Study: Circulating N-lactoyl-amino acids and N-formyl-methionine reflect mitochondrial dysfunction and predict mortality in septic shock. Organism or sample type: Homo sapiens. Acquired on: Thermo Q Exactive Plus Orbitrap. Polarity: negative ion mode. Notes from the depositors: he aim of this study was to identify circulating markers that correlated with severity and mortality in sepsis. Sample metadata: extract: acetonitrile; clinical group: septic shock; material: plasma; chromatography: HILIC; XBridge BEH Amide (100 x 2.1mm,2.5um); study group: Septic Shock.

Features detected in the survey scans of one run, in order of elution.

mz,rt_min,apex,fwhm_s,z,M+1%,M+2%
84.951,1.61,1.1e5,6,-,-,-
445.190,1.61,1.0e5,8,-,-,-
507.369,1.61,1.0e5,4,-,-,-
481.354,1.61,1.0e5,4,-,-,-
179.071,1.61,1.0e5,5,-,-,-
423.203,1.61,9.0e4,4,-,-,-
425.255,1.61,8.6e4,9,-,-,-
251.129,1.61,8.1e4,5,-,-,-
563.432,1.61,5.6e4,6,-,-,-
761.581,1.63,5.7e5,6,1,39,-
134.895,1.63,4.9e5,5,-,-,-
208.976,1.63,2.7e5,6,-,-,-
138.056,1.63,1.8e5,12,-,-,-
136.892,1.63,1.8e5,5,-,-,-
389.270,1.63,1.4e5,29,-,-,-
149.024,1.63,1.2e5,5,-,-,-
491.265,1.63,9.9e4,5,-,-,-
787.597,1.63,8.5e4,5,-,-,-
423.239,1.65,6.1e5,6,1,28,-
211.059,1.65,2.1e5,16,-,-,-
85.030,1.65,2.0e5,14,-,-,-
424.198,1.65,1.7e5,10,-,-,-
406.224,1.65,9.2e4,12,-,-,-
439.374,1.65,8.8e4,5,-,-,-
493.281,1.65,8.7e4,5,-,-,-
165.040,1.65,4.8e4,13,-,-,-
177.040,1.67,7.5e5,11,1,5,-
247.082,1.67,1.8e5,7,-,-,-
199.084,1.67,1.2e5,11,-,-,-
263.129,1.67,9.5e4,6,-,-,-
328.232,1.67,7.6e4,5,-,-,-
136.060,1.67,3.1e4,17,-,-,-
173.118,1.69,5.0e5,11,-,-,-
297.124,1.69,2.8e5,6,1,20,-
253.135,1.69,2.5e5,7,1,17,-
113.036,1.69,1.7e5,13,-,-,-
644.237,1.69,1.4e5,7,-,-,-
135.045,1.69,9.9e4,16,-,-,-
577.375,1.69,5.4e4,7,-,-,-
128.072,1.69,5.3e4,16,-,-,-
129.067,1.69,4.9e4,12,-,-,-
316.739,1.69,4.8e4,6,-,-,-
642.221,1.69,4.7e4,7,-,-,-
481.281,1.71,2.2e5,5,-,-,-
565.363,1.71,2.1e5,5,-,-,-
602.347,1.71,1.9e5,4,-,-,-
585.352,1.71,1.8e5,5,-,-,-
819.551,1.71,1.7e5,10,1,47,-
226.801,1.71,5.5e4,8,-,-,-
315.146,1.71,5.3e4,24,-,-,-
110.976,1.71,4.7e4,10,-,-,-
197.082,1.71,4.3e4,16,-,-,-
135.020,1.71,3.5e4,51,-,-,-
254.623,1.73,4.5e5,5,2,32,-
563.347,1.73,2.0e5,5,-,-,-
583.337,1.73,1.9e5,5,-,-,-
821.567,1.73,1.2e5,12,1,56,-
557.321,1.75,6.6e5,6,1,27,-
578.347,1.75,6.4e5,5,1,30,-
537.331,1.75,6.0e5,6,1,24,-
243.899,1.75,5.1e5,8,-,-,-
245.895,1.75,1.9e5,7,-,-,-
300.200,1.75,1.6e5,5,-,-,-
161.914,1.75,1.5e5,11,-,-,-
561.331,1.75,1.1e5,5,-,-,-
581.321,1.75,1.1e5,6,-,-,-
524.278,1.75,9.6e4,6,-,-,-
110.958,1.75,3.8e4,7,-,-,-
148.970,1.75,3.5e4,12,-,-,-
328.162,1.77,3.6e5,7,2,39,-
480.310,1.77,2.7e5,7,1,22,-
847.582,1.77,8.4e4,11,1,57,-
624.388,1.77,6.2e4,5,-,-,-
179.049,1.77,5.6e4,10,-,-,-
440.193,1.77,4.7e4,16,-,-,-
426.214,1.79,3.2e5,13,1,28,-
478.294,1.79,1.8e5,6,1,27,-
129.105,1.79,1.3e5,7,-,-,-
162.940,1.79,1.2e5,12,-,-,-
552.331,1.79,1.2e5,6,-,-,-
540.331,1.79,5.5e4,6,-,-,-
398.124,1.79,5.3e4,17,-,-,-
143.991,1.79,4.4e4,13,-,-,-
129.092,1.81,6.5e5,14,1,7,-
263.023,1.81,4.4e5,13,1,8,-
142.095,1.81,1.7e5,16,-,-,-
180.055,1.81,1.7e5,12,-,-,-
223.065,1.81,1.1e5,10,-,-,-
214.033,1.81,9.0e4,10,-,-,-
764.554,1.81,6.4e4,17,-,-,-
191.056,1.81,5.0e4,13,-,-,-
869.675,1.81,4.8e4,18,-,-,-
122.036,1.81,4.3e4,19,-,-,-
164.035,1.83,3.6e5,18,-,-,-
95.025,1.83,2.7e5,18,-,-,-
460.000,1.83,2.2e5,7,1,14,-
458.003,1.83,2.2e5,8,-,-,-
885.550,1.83,2.0e5,6,1,52,20
153.019,1.83,1.7e5,17,-,-,-
129.031,1.83,1.4e5,10,-,-,-
476.278,1.83,1.3e5,6,-,-,-
129.008,1.83,1.1e5,8,-,-,-
411.203,1.83,9.7e4,6,-,-,-
453.177,1.83,9.6e4,7,-,-,-
760.570,1.83,8.9e4,7,-,-,-
489.261,1.83,5.6e4,6,-,-,-
734.554,1.83,4.4e4,10,-,-,-
426.266,1.83,4.4e4,13,-,-,-
169.018,1.83,4.2e4,12,-,-,-
139.076,1.83,4.0e4,23,-,-,-
425.124,1.83,3.7e4,13,-,-,-
216.078,1.83,3.6e4,10,-,-,-
247.155,1.83,3.2e4,10,-,-,-
257.070,1.83,3.1e4,11,-,-,-
394.056,1.85,5.3e5,10,1,14,-
117.030,1.85,3.8e5,12,-,-,-
452.279,1.85,1.4e5,6,-,-,-
117.071,1.85,1.4e5,12,-,-,-
463.307,1.85,8.0e4,16,1,34,-
209.082,1.85,5.8e4,39,-,-,-
857.518,1.85,5.7e4,5,-,-,-
166.015,1.85,5.0e4,18,-,-,-
427.270,1.85,4.9e4,12,-,-,-
154.051,1.85,4.0e4,19,-,-,-
432.312,1.85,3.7e4,7,-,-,-
410.121,1.85,3.6e4,12,-,-,-
171.986,1.85,3.6e4,7,-,-,-
862.553,1.85,3.5e4,5,-,-,-
449.291,1.85,3.4e4,16,-,-,-
172.088,1.85,3.1e4,12,-,-,-
211.098,1.85,3.1e4,13,-,-,-
116.043,1.87,7.6e5,5,-,-,-
133.992,1.87,4.6e5,12,-,-,-
134.895,1.87,4.1e5,16,-,-,-
171.103,1.87,1.9e5,43,-,-,-
113.097,1.87,1.9e5,16,-,-,-
268.997,1.87,1.8e5,12,-,-,-
136.892,1.87,1.3e5,16,-,-,-
274.079,1.87,1.1e5,10,-,-,-
134.865,1.87,7.2e4,15,-,-,-
213.044,1.87,6.9e4,12,-,-,-
130.066,1.87,6.4e4,16,-,-,-
101.981,1.87,6.3e4,10,-,-,-
135.895,1.87,4.9e4,12,-,-,-
197.808,1.87,4.7e4,6,-,-,-
387.254,1.87,4.2e4,18,-,-,-
283.975,1.87,4.0e4,11,-,-,-
80.965,1.87,3.9e4,12,-,-,-
446.088,1.87,3.6e4,5,-,-,-
243.992,1.87,3.5e4,10,-,-,-
281.977,1.87,3.4e4,15,-,-,-
239.129,1.87,3.2e4,15,-,-,-
169.048,1.87,3.2e4,5,-,-,-
835.534,1.87,3.1e4,5,-,-,-
92.975,1.87,3.1e4,24,-,-,-
416.157,1.89,8.0e5,9,1,19,3
243.056,1.89,2.7e5,12,-,-,-
331.061,1.89,1.7e5,11,-,-,-
211.030,1.89,1.3e5,12,-,-,-
115.036,1.89,9.9e4,6,-,-,-
197.118,1.89,8.4e4,17,-,-,-
329.115,1.89,8.0e4,16,-,-,-
328.232,1.89,5.4e4,9,-,-,-
114.999,1.89,5.3e4,11,-,-,-
133.051,1.89,5.2e4,9,-,-,-
212.038,1.89,4.4e4,12,-,-,-
115.034,1.89,4.2e4,12,-,-,-
430.984,1.89,3.9e4,9,-,-,-
439.374,1.89,3.7e4,6,-,-,-
136.863,1.89,3.4e4,12,-,-,-
211.084,1.91,8.1e5,13,1,9,-
132.868,1.91,1.2e5,17,-,-,-
156.024,1.91,1.1e5,12,-,-,-
108.020,1.91,7.7e4,16,-,-,-
468.188,1.91,6.7e4,7,-,-,-
119.947,1.91,6.2e4,9,-,-,-
94.995,1.91,5.3e4,12,-,-,-
188.072,1.93,2.0e5,17,-,-,-
83.037,1.93,6.3e4,11,-,-,-
213.017,1.93,5.4e4,10,-,-,-
432.981,1.93,5.3e4,10,-,-,-
115.046,1.93,4.7e4,11,-,-,-
123.056,1.93,4.4e4,56,-,-,-
168.981,1.95,2.8e5,11,-,-,-
222.992,1.95,2.8e5,12,-,-,-
231.160,1.95,1.2e5,20,-,-,-
367.037,1.95,1.2e5,9,-,-,-
199.018,1.95,7.6e4,12,-,-,-
175.025,1.95,6.2e4,10,-,-,-
369.034,1.95,4.3e4,9,-,-,-
146.082,1.95,3.5e4,7,-,-,-
438.138,1.95,3.5e4,7,-,-,-
166.984,1.95,3.4e4,16,-,-,-
209.014,1.95,3.2e4,41,-,-,-
87.045,1.97,4.8e5,18,-,-,-
149.061,1.97,3.4e5,17,1,10,-
223.055,1.97,2.0e5,13,1,13,-
283.076,1.97,1.5e5,13,-,-,-
197.043,1.97,1.4e5,15,-,-,-
221.039,1.97,1.3e5,16,-,-,-
250.109,1.97,1.1e5,10,-,-,-
176.093,1.97,6.3e4,12,-,-,-
183.066,1.97,6.3e4,16,-,-,-
311.104,1.97,5.9e4,16,-,-,-
189.041,1.97,5.8e4,10,-,-,-
116.072,1.97,4.9e4,13,-,-,-
275.187,1.97,4.5e4,26,-,-,-
182.032,1.97,4.1e4,10,-,-,-
187.098,1.97,4.0e4,27,-,-,-
307.070,1.97,3.8e4,6,-,-,-
208.061,1.97,3.7e4,11,-,-,-
100.986,1.97,3.7e4,10,-,-,-
219.024,1.97,3.6e4,10,-,-,-
221.067,1.99,1.9e5,11,-,-,-
197.022,1.99,8.5e4,7,-,-,-
160.040,1.99,8.1e4,12,-,-,-
285.125,1.99,7.4e4,36,-,-,-
143.035,1.99,5.6e4,10,-,-,-
255.160,1.99,5.3e4,24,-,-,-
117.929,1.99,3.9e4,12,-,-,-
277.093,1.99,3.7e4,7,-,-,-
237.034,1.99,3.7e4,11,-,-,-
253.069,1.99,3.6e4,7,-,-,-
196.994,1.99,3.1e4,10,-,-,-
239.050,1.99,3.1e4,9,-,-,-
179.035,2.01,6.7e5,18,1,12,-
389.138,2.01,2.9e5,9,1,18,31
242.176,2.01,2.7e5,18,1,16,-
161.046,2.01,2.2e5,16,-,-,-
125.036,2.01,1.4e5,12,-,-,-
177.128,2.01,1.1e5,28,-,-,-
200.129,2.01,1.1e5,24,-,-,-
204.124,2.01,8.8e4,11,-,-,-
271.094,2.01,8.6e4,10,-,-,-
155.033,2.01,8.2e4,11,-,-,-
707.329,2.01,7.0e4,7,1,43,-
361.105,2.01,4.1e4,11,-,-,-
95.980,2.01,3.3e4,20,-,-,-
241.040,2.01,3.1e4,36,-,-,-
331.130,2.03,3.4e5,31,1,21,-
147.045,2.03,3.1e5,18,-,-,-
119.050,2.03,1.6e5,18,-,-,-
163.051,2.03,1.1e5,12,-,-,-
132.997,2.03,6.3e4,15,-,-,-
115.082,2.03,4.7e4,12,-,-,-
215.093,2.03,4.4e4,17,-,-,-
115.000,2.03,3.9e4,9,-,-,-
242.970,2.05,6.5e4,6,-,-,-
240.972,2.05,6.4e4,5,-,-,-
151.040,2.07,9.4e5,19,-,-,-
127.076,2.07,2.7e5,13,-,-,-
451.307,2.07,9.4e4,23,1,28,-
285.708,2.07,8.3e4,13,-,-,-
543.298,2.07,6.0e4,12,-,-,-
165.048,2.07,4.2e4,17,-,-,-
391.286,2.09,2.2e5,24,1,32,-
331.655,2.09,1.3e5,13,-,-,-
373.607,2.09,1.2e5,13,-,-,-
329.657,2.09,1.1e5,13,-,-,-
287.705,2.09,6.0e4,13,-,-,-
245.764,2.09,5.3e4,10,-,-,-
583.257,2.09,5.1e4,33,-,-,-
345.719,2.09,4.7e4,12,-,-,-
447.206,2.09,4.3e4,24,-,-,-
145.041,2.09,4.3e4,39,-,-,-
887.561,2.09,3.9e4,10,-,-,-
332.033,2.09,3.5e4,10,-,-,-
417.053,2.09,3.1e4,16,-,-,-
115.004,2.11,5.2e5,12,-,-,-
268.930,2.11,3.2e5,11,-,-,-
136.040,2.11,3.0e5,16,1,7,-
375.605,2.11,2.0e5,13,-,-,-
169.850,2.11,1.0e5,17,-,-,-
120.909,2.11,6.4e4,18,-,-,-
333.653,2.11,6.2e4,13,-,-,-
220.894,2.11,5.7e4,11,-,-,-
207.051,2.11,5.5e4,24,-,-,-
178.848,2.11,4.6e4,12,-,-,-
661.168,2.11,4.4e4,12,-,-,-
441.030,2.11,4.4e4,11,-,-,-
414.058,2.11,4.3e4,15,-,-,-
602.263,2.11,4.2e4,10,-,-,-
301.683,2.11,4.0e4,13,-,-,-
371.609,2.11,3.9e4,11,-,-,-
356.876,2.11,3.8e4,9,-,-,-
176.905,2.11,3.8e4,7,-,-,-
859.533,2.11,3.2e4,9,-,-,-
347.717,2.11,3.2e4,11,-,-,-
174.907,2.11,3.2e4,10,-,-,-
89.025,2.13,7.7e5,63,-,-,-
180.827,2.13,6.5e5,12,-,-,-
117.019,2.13,5.7e5,12,-,-,-
161.009,2.13,3.5e5,12,-,-,-
270.928,2.13,3.3e5,11,-,-,-
127.040,2.13,2.6e5,16,-,-,-
160.843,2.13,2.5e5,10,-,-,-
339.002,2.13,2.3e5,11,1,12,-
158.845,2.13,1.2e5,10,-,-,-
243.766,2.13,1.0e5,12,-,-,-
179.844,2.13,9.7e4,13,-,-,-
224.763,2.13,9.3e4,16,-,-,-
78.921,2.13,8.9e4,12,-,-,-
152.044,2.13,8.9e4,19,-,-,-
167.852,2.13,7.3e4,17,-,-,-
228.954,2.13,6.6e4,13,-,-,-
226.956,2.13,6.6e4,12,-,-,-
391.026,2.13,6.0e4,12,-,-,-
216.898,2.13,5.8e4,10,-,-,-
393.024,2.13,5.4e4,10,-,-,-
176.850,2.13,5.1e4,12,-,-,-
162.920,2.13,4.9e4,12,-,-,-
663.165,2.13,4.8e4,12,-,-,-
443.028,2.13,4.0e4,15,-,-,-
179.868,2.13,3.8e4,7,-,-,-
561.207,2.13,3.4e4,6,-,-,-
178.844,2.15,8.8e5,13,-,-,-
180.842,2.15,8.7e5,13,-,-,-
411.056,2.15,2.3e5,17,-,-,-
337.004,2.15,2.2e5,12,-,-,-
222.765,2.15,1.4e5,16,-,-,-
198.799,2.15,1.3e5,12,-,-,-
574.252,2.15,1.3e5,15,1,28,108
218.896,2.15,1.2e5,11,-,-,-
162.841,2.15,1.2e5,10,-,-,-
294.689,2.15,1.0e5,11,-,-,-
181.842,2.15,1.0e5,13,-,-,-
200.797,2.15,8.6e4,11,-,-,-
177.870,2.15,7.9e4,10,-,-,-
196.801,2.15,7.0e4,11,-,-,-
205.901,2.15,6.5e4,10,-,-,-
861.550,2.15,6.3e4,12,1,60,-
317.099,2.15,6.2e4,12,-,-,-
391.667,2.15,5.9e4,9,-,-,-
389.669,2.15,5.5e4,10,-,-,-
298.685,2.15,5.3e4,10,-,-,-
175.872,2.15,4.8e4,6,-,-,-
179.930,2.15,4.4e4,9,-,-,-
327.660,2.15,4.1e4,11,-,-,-
336.160,2.15,3.9e4,18,-,-,-
92.051,2.15,3.6e4,17,-,-,-
184.823,2.17,6.3e5,12,-,-,-
439.131,2.17,1.2e5,15,1,22,-
377.603,2.17,1.1e5,13,-,-,-
296.687,2.17,1.0e5,11,-,-,-
437.133,2.17,9.9e4,13,-,-,-
211.047,2.17,6.4e4,13,-,-,-
286.731,2.17,5.9e4,9,-,-,-
284.733,2.17,5.4e4,11,-,-,-
833.519,2.17,3.8e4,10,-,-,-
181.928,2.17,3.6e4,10,-,-,-
292.691,2.17,3.3e4,10,-,-,-
358.874,2.17,3.1e4,7,-,-,-
100.004,2.19,6.7e5,13,-,-,-
212.075,2.19,3.5e5,120,-,-,-
413.054,2.19,2.4e5,15,-,-,-
257.078,2.19,7.2e4,12,-,-,-
113.061,2.19,6.5e4,23,-,-,-
220.767,2.19,5.2e4,16,-,-,-
303.681,2.19,5.0e4,12,-,-,-
405.265,2.19,4.7e4,22,-,-,-
241.768,2.19,4.1e4,11,-,-,-
451.080,2.19,3.6e4,10,-,-,-
225.113,2.19,3.3e4,21,-,-,-
449.082,2.19,3.2e4,9,-,-,-
230.977,2.21,3.4e5,10,1,9,106
93.035,2.21,3.1e5,37,-,-,-
582.378,2.21,2.6e5,27,-,-,-
311.223,2.21,1.4e5,26,-,-,-
78.921,2.21,7.4e4,12,-,-,-
579.350,2.21,6.5e4,24,-,-,-
602.347,2.21,5.3e4,21,-,-,-
412.060,2.21,5.1e4,15,-,-,-
133.066,2.21,4.8e4,17,-,-,-
604.281,2.21,4.0e4,11,-,-,-
600.269,2.21,3.6e4,11,-,-,-
80.914,2.21,3.4e4,13,-,-,-
197.057,2.23,9.2e4,11,-,-,-
132.067,2.23,4.0e4,7,-,-,-
580.362,2.25,3.0e5,24,1,35,-
118.911,2.25,7.2e4,17,-,-,-
136.877,2.25,6.8e4,18,-,-,-
138.875,2.25,6.4e4,18,-,-,-
194.036,2.25,6.4e4,9,-,-,-
370.135,2.25,5.8e4,23,-,-,-
459.139,2.25,4.5e4,9,-,-,-
455.069,2.25,3.6e4,15,-,-,-
457.067,2.25,3.5e4,13,-,-,-
115.015,2.25,3.4e4,12,-,-,-
121.077,2.25,3.1e4,13,-,-,-
111.020,2.27,3.2e5,11,-,-,-
537.331,2.27,2.2e5,24,1,34,-
578.347,2.27,2.0e5,24,-,-,-
199.134,2.27,1.6e5,18,1,12,-
135.045,2.27,1.5e5,17,-,-,-
316.019,2.27,1.2e5,6,-,-,-
106.044,2.27,8.8e4,16,-,-,-
91.056,2.27,8.8e4,15,-,-,-
318.017,2.27,8.7e4,6,-,-,-
426.055,2.27,8.2e4,21,-,-,-
255.125,2.27,8.2e4,29,-,-,-
